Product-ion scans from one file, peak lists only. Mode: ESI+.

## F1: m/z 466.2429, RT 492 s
193.0501	999

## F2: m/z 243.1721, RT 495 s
95.0859	999
187.1490	772
81.0703	661

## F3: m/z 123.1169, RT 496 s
67.9816	999

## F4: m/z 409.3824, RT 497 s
81.0704	999
93.0704	796
69.0706	330
177.1639	227
147.1171	184
55.0549	168
203.1799	136
231.2097	58

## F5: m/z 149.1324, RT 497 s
121.0282	999
144.5668	944
50.3283	769
55.3597	678

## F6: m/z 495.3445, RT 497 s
215.1541	999

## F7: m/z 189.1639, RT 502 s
147.1168	999
91.0547	804
107.0859	677
67.0548	301
79.0548	287
131.0857	151

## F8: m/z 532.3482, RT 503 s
216.1456	999
81.5776	206

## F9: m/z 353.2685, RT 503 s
67.0549	999
93.0704	464
135.1169	182
55.0550	178
211.8519	58

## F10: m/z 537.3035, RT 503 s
215.4898	999
203.0530	402
59.9356	206

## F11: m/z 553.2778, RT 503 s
76.9839	999

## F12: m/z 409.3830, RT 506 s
81.0706	999
69.0705	388
147.1163	283
203.1784	260

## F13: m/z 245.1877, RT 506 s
81.0705	999
119.0853	664
175.1488	617
67.0547	496

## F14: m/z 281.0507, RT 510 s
266.9988	999
73.0474	661
225.0423	252

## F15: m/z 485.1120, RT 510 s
217.7789	999
199.0219	476
155.1879	337

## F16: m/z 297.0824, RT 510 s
283.0304	999
281.0513	104
265.0195	95

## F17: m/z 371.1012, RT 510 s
91.0578	999
283.0270	57

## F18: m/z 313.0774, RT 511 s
283.0310	999
266.9987	619
217.0850	237

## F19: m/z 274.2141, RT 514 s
118.4725	999
183.3240	985

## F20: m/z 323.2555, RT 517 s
53.8268	999

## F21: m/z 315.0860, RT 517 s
315.0860	999

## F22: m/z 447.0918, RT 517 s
145.0283	999
243.0660	816
73.0473	692

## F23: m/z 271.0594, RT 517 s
91.0549	999
145.0283	935
82.9072	88

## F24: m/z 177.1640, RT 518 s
145.0285	999
107.0859	626
89.0391	531
69.0705	156
81.0704	152
79.0548	105
57.0705	101
105.0703	95
134.0363	93
55.0548	59

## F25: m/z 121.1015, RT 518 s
67.7885	999

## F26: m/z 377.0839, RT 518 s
163.0388	999
201.0374	757
113.3352	400

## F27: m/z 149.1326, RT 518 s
93.0704	999
85.9765	639
118.8436	551

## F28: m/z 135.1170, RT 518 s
63.1901	999

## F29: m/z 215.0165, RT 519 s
215.0161	999
159.0201	410
95.7917	183

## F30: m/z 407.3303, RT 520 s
67.5206	999
